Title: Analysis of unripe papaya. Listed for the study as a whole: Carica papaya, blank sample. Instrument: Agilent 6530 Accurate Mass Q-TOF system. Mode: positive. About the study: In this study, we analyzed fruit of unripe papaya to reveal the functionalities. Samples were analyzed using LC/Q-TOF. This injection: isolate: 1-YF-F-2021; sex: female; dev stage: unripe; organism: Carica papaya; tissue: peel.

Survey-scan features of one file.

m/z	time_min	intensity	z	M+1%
228.193	28.54	1.3e3	-	-
182.976	28.55	1.3e3	-	-
748.039	28.56	1.3e3	-	-
218.211	28.57	1.3e3	-	-
230.247	28.59	1.2e3	-	-
163.131	28.59	1.6e3	-	-
131.930	28.66	1.6e3	-	-
129.127	28.66	1.9e3	-	-
112.120	28.67	2.4e3	-	-
228.195	28.68	2.0e3	-	-
182.975	28.71	1.4e3	-	-
59.058	28.73	1.9e3	-	-
182.971	28.73	1.5e3	-	-
748.036	28.73	1.3e3	-	-
163.131	28.74	1.9e3	-	-
258.277	28.74	1.4e3	-	-
228.194	28.76	1.6e3	-	-
924.016	28.78	2.1e3	-	-
149.023	28.83	1.8e3	-	-
182.967	28.86	2.0e3	-	-
237.115	28.86	2.2e3	-	-
140.958	28.88	1.5e3	-	-
230.247	28.88	1.4e3	-	-
158.968	28.89	2.4e3	-	-
537.307	28.90	1.6e3	-	-
353.269	28.90	2.7e3	1	25
537.301	28.90	1.7e3	-	-
230.246	28.94	1.4e3	-	-
496.339	28.95	1.4e3	-	-
199.164	28.95	1.8e3	-	-
694.141	28.96	1.6e3	-	-
167.071	29.00	2.6e3	-	-
182.975	29.02	1.5e3	-	-
221.119	29.03	1.7e3	-	-
215.164	29.03	2.3e3	-	-
140.959	29.03	1.7e3	-	-
199.165	29.03	1.6e3	-	-
127.111	29.04	1.4e3	-	-
228.196	29.05	1.7e3	-	-
163.131	29.05	1.7e3	-	-
274.273	29.05	1.2e3	-	-
230.249	29.08	1.3e3	-	-
140.960	29.10	1.5e3	-	-
158.081	29.15	1.4e3	-	-
694.140	29.16	1.6e3	-	-
230.246	29.16	1.4e3	-	-
182.972	29.18	1.4e3	-	-
158.153	29.22	1.7e3	-	-
140.959	29.24	1.2e3	-	-
227.164	29.25	1.4e3	-	-
223.064	29.25	1.2e3	-	-
219.175	29.27	1.2e3	-	-
237.184	29.28	1.6e3	-	-
297.080	29.28	1.4e3	-	-
297.082	29.29	1.4e3	-	-
182.972	29.29	1.3e3	-	-
199.168	29.34	1.5e3	-	-
230.247	29.35	1.6e3	-	-
158.081	29.36	1.4e3	-	-
408.306	29.36	1.4e3	-	-
924.015	29.37	2.1e3	-	-
218.210	29.42	1.2e3	-	-
105.034	29.44	2.1e3	-	-
57.034	29.44	1.4e3	-	-
228.196	29.45	1.6e3	-	-
274.273	29.48	1.4e3	-	-
408.307	29.50	1.3e3	-	-
182.973	29.52	1.5e3	-	-
158.154	29.55	1.3e3	-	-
158.081	29.62	1.6e3	-	-
449.333	29.64	1.3e3	-	-
239.128	29.66	3.0e3	-	-
228.197	29.66	1.3e3	-	-
182.966	29.67	1.5e3	-	-
140.959	29.67	1.4e3	-	-
182.971	29.70	1.3e3	-	-
163.131	29.70	1.7e3	-	-
286.309	29.71	1.2e3	-	-
748.036	29.71	1.2e3	-	-
130.159	29.71	1.9e3	-	-
694.141	29.71	1.6e3	-	-
484.384	29.71	1.6e3	-	-
924.014	29.72	2.2e3	-	-
228.195	29.72	1.6e3	-	-
408.311	29.72	1.3e3	-	-
185.094	29.74	1.5e3	-	-
218.209	29.75	1.3e3	-	-
528.409	29.75	1.2e3	-	-
427.315	29.77	1.3e3	-	-
274.273	29.78	1.3e3	-	-
219.194	29.78	2.0e3	-	-
182.967	29.79	1.7e3	-	-
440.358	29.79	1.6e3	-	-
158.969	29.81	2.0e3	-	-
239.129	29.83	2.9e3	-	-
97.968	29.84	1.7e3	-	-
314.284	29.84	1.6e3	-	-
408.308	29.84	1.3e3	-	-
289.141	29.85	2.1e3	-	-
304.301	29.85	1.4e3	-	-
182.969	29.85	1.4e3	-	-
284.185	29.85	2.7e3	-	-
185.095	29.85	1.3e3	-	-
105.034	29.85	1.3e3	-	-
197.095	29.86	1.7e3	-	-
268.162	29.87	1.9e3	-	-
182.965	29.88	1.8e3	-	-
405.300	29.88	1.7e3	-	-
408.305	29.90	1.6e3	-	-
197.098	29.90	1.4e3	-	-
158.967	29.91	1.9e3	-	-
228.198	29.91	1.4e3	-	-
304.298	29.94	1.2e3	-	-
748.540	29.95	1.9e3	1	50
199.168	29.95	1.2e3	-	-
182.969	29.96	1.5e3	-	-
163.132	30.00	1.6e3	-	-
182.972	30.02	1.3e3	-	-
163.130	30.02	1.7e3	-	-
230.247	30.02	1.5e3	-	-
182.967	30.04	1.7e3	-	-
705.520	30.04	1.9e3	-	-
185.095	30.06	1.4e3	-	-
140.961	30.08	1.2e3	-	-
616.458	30.09	1.4e3	-	-
694.140	30.09	2.0e3	-	-
274.273	30.11	1.4e3	-	-
408.307	30.11	1.5e3	-	-
352.305	30.12	1.3e3	-	-
228.195	30.14	1.6e3	-	-
396.331	30.15	1.6e3	-	-
59.059	30.15	2.3e3	-	-
694.140	30.17	1.2e3	-	-
185.099	30.18	1.3e3	-	-
229.142	30.19	2.0e3	-	-
182.971	30.20	1.7e3	-	-
274.273	30.22	1.4e3	-	-
185.096	30.23	1.2e3	-	-
158.081	30.25	1.8e3	-	-
228.198	30.26	1.5e3	-	-
599.434	30.26	1.3e3	-	-
408.308	30.27	1.5e3	-	-
185.098	30.27	1.2e3	-	-
158.968	30.29	2.0e3	-	-
182.967	30.35	1.5e3	-	-
228.195	30.37	1.6e3	-	-
630.476	30.37	1.4e3	-	-
924.013	30.38	2.4e3	-	-
182.966	30.38	1.6e3	-	-
555.409	30.39	2.0e3	-	-
185.096	30.40	1.5e3	-	-
408.309	30.44	1.4e3	-	-
630.478	30.44	1.4e3	-	-
207.173	30.46	3.0e3	-	-
694.141	30.46	1.7e3	-	-
226.212	30.47	1.2e3	-	-
748.036	30.48	1.2e3	-	-
230.247	30.50	1.4e3	-	-
158.153	30.50	1.3e3	-	-
511.383	30.52	2.0e3	-	-
308.278	30.52	1.3e3	-	-
158.967	30.53	1.9e3	-	-
402.357	30.57	2.2e3	-	-
182.969	30.58	1.4e3	-	-
586.452	30.58	1.8e3	-	-
660.487	30.58	1.3e3	-	-
408.309	30.59	1.8e3	-	-
158.081	30.59	1.4e3	-	-
228.196	30.60	1.8e3	-	-
185.097	30.60	1.2e3	-	-
573.441	30.60	1.4e3	-	-
467.357	30.61	3.1e3	1	31
279.232	30.61	1.7e3	-	-
586.447	30.62	1.5e3	-	-
542.425	30.64	2.1e3	-	-
185.093	30.64	1.3e3	-	-
694.143	30.64	1.7e3	-	-
182.970	30.64	1.3e3	-	-
274.273	30.65	1.3e3	-	-
158.081	30.67	1.5e3	-	-
239.129	30.68	3.1e3	-	-
352.308	30.70	1.4e3	-	-
182.965	30.70	1.7e3	-	-
185.098	30.70	1.3e3	-	-
230.245	30.74	1.3e3	-	-
924.015	30.75	2.4e3	-	-
694.135	30.75	1.5e3	-	-
542.426	30.76	2.1e3	-	-
352.303	30.76	1.8e3	-	-
228.195	30.77	1.8e3	-	-
158.967	30.80	1.6e3	-	-
231.195	30.80	1.6e3	-	-
274.273	30.80	1.5e3	-	-
163.131	30.81	2.1e3	-	-
230.247	30.81	1.6e3	-	-
380.310	30.81	1.7e3	-	-
289.193	30.83	1.3e3	-	-
158.153	30.84	1.2e3	-	-
398.338	30.84	1.7e3	-	-
401.288	30.84	1.3e3	-	-
